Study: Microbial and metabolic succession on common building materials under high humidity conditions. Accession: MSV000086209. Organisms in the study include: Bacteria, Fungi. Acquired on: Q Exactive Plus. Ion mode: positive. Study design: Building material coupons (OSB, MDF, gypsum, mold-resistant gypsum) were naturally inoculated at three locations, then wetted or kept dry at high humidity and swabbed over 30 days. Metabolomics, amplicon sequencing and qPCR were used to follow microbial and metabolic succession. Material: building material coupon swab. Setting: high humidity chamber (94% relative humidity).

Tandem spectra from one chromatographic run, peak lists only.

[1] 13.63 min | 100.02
53.040:11 55.056:95 58.030:6 58.067:33 59.051:7 69.035:12 71.051:12 72.880:9 79.056:9 81.026:7 81.072:41 83.051:34 83.087:100

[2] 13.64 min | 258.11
67.056:26 81.072:28 86.098:24 91.056:22 93.072:20 95.087:27 104.109:100 105.072:18 117.072:19 125.002:23 129.072:34 131.087:62 143.087:23 145.104:18 157.103:36 171.119:34 213.165:28 258.113:19

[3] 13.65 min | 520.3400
62.913:5 67.056:8 72.881:6 73.048:28 74.098:100 75.028:6 79.056:8 81.072:6 89.977:7 93.072:6 95.087:7 113.877:8 129.057:5 149.047:7 184.075:8 249.090:7 281.054:10 300.933:6

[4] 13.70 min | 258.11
58.067:23 67.056:22 76.041:22 81.072:27 86.098:16 91.056:29 95.087:28 104.109:100 125.002:18 129.072:17 131.087:64 143.087:18 157.103:25 171.119:24 199.115:16 213.166:22 241.162:33 258.113:19

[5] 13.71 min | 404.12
74.098:2 113.875:2 149.047:100 150.047:32 151.026:45 151.043:22 152.026:16 153.023:9 167.058:13 168.058:2 169.037:8 169.055:3 315.691:2 360.241:19 361.244:22 362.243:9

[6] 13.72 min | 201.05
55.056:40 57.071:63 67.056:60 69.071:44 81.072:50 83.087:17 88.077:64 93.071:18 95.087:70 98.986:66 105.072:32 109.103:42 117.072:15 119.087:17 131.087:54 145.103:100 159.082:17 159.119:20

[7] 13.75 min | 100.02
55.056:100 57.035:5 58.067:25 59.051:9 69.035:11 71.051:10 72.881:6 81.071:39 83.051:38 83.087:83

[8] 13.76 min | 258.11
67.056:20 76.041:24 81.072:23 86.098:22 91.056:15 95.087:24 104.109:100 105.072:14 107.087:9 125.002:22 129.072:18 131.087:42 145.103:14 157.103:18 171.120:20 199.114:33 213.167:9 241.161:15

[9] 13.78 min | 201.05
55.056:18 57.071:56 67.056:100 69.071:49 79.056:17 81.072:75 88.078:73 91.056:29 93.072:30 95.087:77 98.986:53 102.093:37 105.072:38 109.103:55 119.087:27 131.088:47 145.103:76 159.119:36

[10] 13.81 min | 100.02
53.040:13 55.019:2 55.056:100 57.035:3 58.030:3 58.067:31 59.051:17 69.035:18 71.051:16 73.066:2 79.056:13 81.072:39 82.075:7 83.051:50 83.087:93

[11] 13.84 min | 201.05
55.056:17 57.035:23 57.072:100 67.056:89 69.071:54 74.062:15 81.072:73 88.077:87 91.056:15 95.087:52 98.986:54 102.093:26 105.072:26 109.103:55 119.088:15 131.088:24 145.103:65 159.119:25

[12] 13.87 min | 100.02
53.040:17 55.019:6 55.056:100 58.067:29 59.051:18 69.035:9 71.051:20 73.893:3 79.056:9 81.071:34 83.051:42 83.087:81

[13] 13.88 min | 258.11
67.056:13 75.028:19 76.041:16 81.072:19 86.098:18 91.056:17 93.072:12 95.087:20 104.109:100 117.072:20 125.002:19 129.071:7 131.088:16 133.103:11 143.088:13 171.120:16 199.114:70 258.112:11

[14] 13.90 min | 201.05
55.056:56 57.072:97 67.056:100 69.071:51 70.075:23 79.056:23 81.072:100 88.077:92 91.056:50 93.072:25 95.087:98 98.986:66 105.072:44 109.103:64 119.088:45 131.087:46 145.104:75 159.119:28

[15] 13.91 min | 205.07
57.071:23 72.880:6 92.993:5 105.016:5 113.874:8 121.007:5 121.031:11 121.042:6 135.034:4 149.025:100

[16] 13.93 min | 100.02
53.040:6 55.056:100 58.067:30 69.035:9 81.072:34 83.051:39 83.087:75

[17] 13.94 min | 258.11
67.056:6 69.071:6 75.028:13 76.041:11 81.071:14 85.066:11 86.098:17 91.056:16 95.087:14 104.109:100 125.001:11 129.072:5 131.088:15 145.103:6 191.109:6 199.114:26 213.130:6 258.114:15

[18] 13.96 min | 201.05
55.056:50 67.056:100 69.072:46 79.056:31 81.072:79 88.077:80 91.056:62 93.072:27 95.087:85 98.986:30 102.093:31 105.072:67 107.087:26 108.046:30 109.103:54 131.088:64 145.104:71 159.119:27

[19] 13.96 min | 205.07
57.071:17 72.882:4 89.977:5 93.035:4 93.071:4 113.877:4 121.030:13 133.104:5 149.025:100 160.043:5 170.811:4 187.150:4

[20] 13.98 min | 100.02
53.004:2 53.040:9 55.019:3 55.056:96 56.051:2 57.035:3 58.030:3 58.067:37 59.051:16 69.035:15 71.051:17 72.046:3 79.056:14 81.072:41 82.075:3 83.051:38 83.087:100

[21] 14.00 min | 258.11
57.071:8 67.056:14 69.071:7 75.028:25 76.041:20 81.071:22 86.098:18 91.056:7 93.072:12 95.087:24 104.109:100 125.002:26 131.087:15 145.103:6 157.103:7 171.083:7 199.114:14 258.113:7

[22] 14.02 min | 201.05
55.056:48 57.071:28 67.056:63 69.072:65 81.072:66 88.077:85 91.056:25 95.087:60 98.986:22 102.093:27 105.072:49 108.046:21 109.103:28 113.877:20 117.072:50 131.088:46 145.103:100 159.119:63

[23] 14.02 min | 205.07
57.071:21 65.040:7 67.056:3 79.056:2 81.071:5 85.030:11 87.046:3 93.035:2 95.087:7 107.087:5 109.103:3 121.030:10 131.087:3 138.057:2 145.103:3 149.025:100 150.029:3 187.151:3

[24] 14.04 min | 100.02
53.040:10 55.019:4 55.056:100 58.030:4 58.067:32 59.051:13 69.035:18 71.051:18 72.880:2 79.056:11 81.072:32 82.075:3 83.051:39 83.087:98

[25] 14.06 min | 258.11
60.082:7 67.056:6 75.028:18 76.041:18 79.056:6 81.071:12 86.098:17 91.056:8 95.087:20 104.109:100 105.072:6 125.002:19 131.088:13 143.088:8 155.087:6 199.115:8 213.130:6 241.162:6

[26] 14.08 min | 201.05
55.056:55 57.071:70 67.056:85 69.071:69 79.056:28 81.071:100 83.087:31 88.077:33 91.056:33 93.072:28 95.087:97 98.986:28 105.072:31 109.103:34 119.087:54 131.087:56 145.103:86 159.119:54

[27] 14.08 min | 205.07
55.056:3 57.072:23 65.040:4 67.056:4 79.056:4 85.030:6 91.056:4 104.044:2 105.072:4 107.088:3 109.103:3 121.030:12 121.103:3 131.087:4 135.966:2 149.025:100 187.115:4

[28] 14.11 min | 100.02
53.040:13 55.056:100 57.035:3 57.071:2 58.030:2 58.067:36 59.051:18 59.070:2 69.035:24 71.051:17 79.056:14 80.059:2 81.072:40 82.075:4 83.051:39 83.087:98

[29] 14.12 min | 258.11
57.071:16 60.082:10 67.056:17 69.072:9 75.028:34 76.041:24 79.056:10 81.071:25 86.098:25 91.056:16 95.087:16 104.109:100 105.072:17 125.002:26 131.087:16 171.120:8 199.113:8 258.113:15

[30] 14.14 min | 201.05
55.056:51 57.071:49 67.056:55 69.071:52 70.075:47 79.056:21 81.071:64 88.077:100 95.087:73 98.986:26 105.072:22 108.046:27 109.103:57 117.072:24 119.087:23 131.088:53 145.104:80 159.119:28

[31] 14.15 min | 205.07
57.071:19 65.040:4 69.071:3 81.071:7 85.030:9 91.056:3 93.035:3 93.072:3 95.087:2 105.071:3 107.051:3 109.103:3 121.030:13 121.067:2 121.103:2 149.025:100 150.028:3 159.119:2

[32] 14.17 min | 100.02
53.040:10 55.019:3 55.056:94 58.067:35 59.051:15 59.070:2 69.035:18 71.051:17 72.880:2 79.056:10 81.072:39 82.075:3 83.051:30 83.087:100

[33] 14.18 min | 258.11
55.056:8 57.071:7 60.082:7 67.056:9 69.072:6 75.028:37 76.041:15 79.056:8 81.072:18 86.098:15 91.056:7 95.087:14 104.109:100 125.002:22 129.072:8 131.088:7 157.105:6 211.151:6

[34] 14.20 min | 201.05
55.056:31 57.071:28 67.056:66 69.071:62 70.075:23 81.071:85 83.087:21 88.077:76 91.056:26 95.087:100 98.986:31 105.071:24 109.103:57 119.088:62 123.082:21 131.087:28 145.103:82 159.119:70

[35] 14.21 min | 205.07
57.072:11 67.056:9 69.072:68 81.071:9 89.975:6 95.087:9 105.072:9 107.051:100 109.103:25 121.066:81 123.082:8 135.082:12 147.119:7 149.026:55 149.098:22 163.114:7 177.129:22 187.150:9

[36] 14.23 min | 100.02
53.040:9 55.019:3 55.056:98 57.035:3 58.030:2 58.067:37 59.051:14 69.035:16 71.051:18 72.046:2 73.066:2 79.056:15 80.963:2 81.072:39 82.075:3 83.051:36 83.087:100

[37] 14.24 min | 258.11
57.071:18 67.056:11 75.028:45 76.041:11 81.072:22 86.098:21 91.056:20 95.087:12 104.109:100 105.035:10 117.072:9 125.002:18 131.088:20 133.103:8 155.087:9 157.103:12 199.115:19 258.113:10

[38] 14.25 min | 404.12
72.880:5 73.048:3 81.060:3 89.978:4 113.875:7 149.047:100 150.047:37 151.026:52 151.044:21 152.026:8 167.058:7 169.055:5 265.737:5 360.242:21 361.244:37 362.245:9

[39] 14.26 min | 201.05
55.056:47 57.071:30 67.056:72 69.071:27 72.046:53 81.072:57 88.077:58 91.056:27 93.072:28 95.087:66 102.093:30 105.072:47 109.103:51 117.072:27 119.088:24 131.088:24 145.103:100 159.120:71

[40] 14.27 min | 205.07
57.071:11 69.072:79 81.072:7 91.056:9 93.072:9 95.088:7 105.072:7 107.051:100 107.087:19 109.103:27 111.119:12 121.067:67 121.103:10 135.083:28 149.025:46 149.098:10 177.131:12 187.151:7

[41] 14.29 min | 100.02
53.040:5 55.019:2 55.056:100 57.035:3 58.067:36 59.051:15 69.035:19 71.051:17 72.054:2 79.056:12 81.072:34 82.075:3 83.051:32 83.087:96 83.968:2

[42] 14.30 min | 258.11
60.082:7 67.056:11 75.028:32 76.041:8 81.072:10 86.098:19 91.056:30 95.087:25 104.109:100 105.035:48 125.002:8 129.072:11 157.104:8 181.103:10 184.076:7 199.114:8 199.149:7 241.162:24

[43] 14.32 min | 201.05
57.071:45 67.056:47 69.071:25 72.046:18 81.071:52 88.077:58 91.056:18 93.072:20 95.087:21 98.986:19 102.093:19 105.072:16 109.103:22 117.072:18 119.087:17 131.087:41 145.103:100 159.119:45

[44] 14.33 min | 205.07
57.071:26 67.056:5 69.071:23 72.879:6 85.030:6 93.071:9 102.008:5 105.072:7 107.051:40 113.874:8 121.030:7 121.067:13 149.025:100

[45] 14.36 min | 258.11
55.056:9 57.071:12 60.082:9 75.028:89 76.041:32 81.071:24 85.066:10 86.098:20 91.056:22 93.038:9 95.087:21 104.109:100 105.035:24 105.072:9 125.002:27 199.114:9 241.163:9 258.114:12

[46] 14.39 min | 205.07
55.056:4 57.071:23 65.040:3 67.056:3 69.071:11 81.072:4 85.030:8 93.071:3 105.072:4 107.051:14 107.087:9 109.103:10 121.030:13 121.067:9 135.083:3 138.057:3 149.025:100 149.098:4

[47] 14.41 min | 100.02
55.056:100 58.067:37 58.069:5 59.051:8 69.035:13 71.051:12 72.878:7 79.056:6 81.072:47 83.051:34 83.087:91

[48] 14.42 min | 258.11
55.056:12 57.072:25 60.082:8 67.056:9 72.882:8 75.028:63 76.041:31 81.072:36 86.098:15 93.038:12 95.087:14 104.109:100 105.072:7 125.002:17 131.087:9 144.147:7 149.135:11 205.199:9

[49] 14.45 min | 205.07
57.072:21 67.056:5 69.072:15 79.056:6 81.072:17 85.030:5 91.056:6 93.072:23 95.087:14 105.072:4 107.051:7 107.087:15 109.103:10 119.088:5 121.031:15 121.103:15 149.025:100 149.135:27

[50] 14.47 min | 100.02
53.040:7 54.020:2 55.019:3 55.056:95 57.035:3 58.030:2 58.067:45 59.051:14 69.035:17 71.051:16 72.883:2 79.056:6 80.958:3 81.072:35 82.075:3 83.051:33 83.087:100 89.978:3

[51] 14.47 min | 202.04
67.056:42 69.072:12 79.056:17 81.072:57 91.056:28 93.072:30 95.087:100 105.072:72 107.087:54 109.103:37 119.087:71 121.103:40 131.088:12 133.103:66 145.104:15 147.119:76 161.135:28 175.150:16

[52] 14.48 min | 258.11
57.072:17 60.082:7 67.056:7 72.879:5 75.028:62 76.041:13 81.053:5 81.071:8 86.098:10 91.056:12 93.072:7 95.087:9 104.109:100 125.001:10 184.075:6 218.251:6 258.114:22

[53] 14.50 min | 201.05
57.071:48 67.056:89 69.071:42 72.880:55 74.061:41 81.071:84 85.030:39 88.077:85 95.087:100 131.087:73 145.103:56 147.854:49

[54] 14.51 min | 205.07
57.071:24 65.040:6 67.056:5 69.072:7 79.056:5 81.071:5 85.030:6 93.072:13 95.087:15 107.051:20 107.087:14 109.103:12 121.030:15 121.067:17 121.103:5 135.119:5 149.025:100 149.135:13

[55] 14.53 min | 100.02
53.040:6 53.071:3 55.056:100 58.030:4 58.067:38 59.051:12 69.035:17 71.051:15 79.056:7 81.072:40 82.075:4 83.051:32 83.087:95 89.977:3

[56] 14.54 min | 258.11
57.071:12 67.056:11 69.071:7 75.028:90 76.041:12 81.072:8 91.056:11 93.039:10 93.072:9 104.109:100 105.919:7 113.875:9 125.002:7 155.812:8 184.076:8 197.134:9 223.862:9 258.113:13

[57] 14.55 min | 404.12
149.047:100 150.046:33 151.026:38 151.043:21 152.027:10 153.023:9 167.057:12 168.058:3 169.037:4 169.055:2 360.240:28 361.243:42 362.241:15

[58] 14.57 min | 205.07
57.071:13 60.037:4 67.056:4 72.877:5 77.912:4 79.057:4 81.071:6 85.030:11 85.920:4 99.952:5 105.887:5 107.051:11 107.087:11 113.874:6 121.030:10 121.067:8 130.092:6 149.025:100

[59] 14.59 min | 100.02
53.040:4 55.019:4 55.056:100 57.035:3 58.067:24 59.051:15 69.035:17 71.051:15 79.056:8 81.072:38 82.075:3 83.051:38 83.087:95 89.975:4

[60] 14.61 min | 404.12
72.879:2 133.015:3 149.047:100 150.047:31 151.026:52 151.044:17 152.027:13 153.023:4 165.201:2 167.057:10 169.037:5 181.087:2 210.856:2 360.241:25 361.243:25 362.241:13
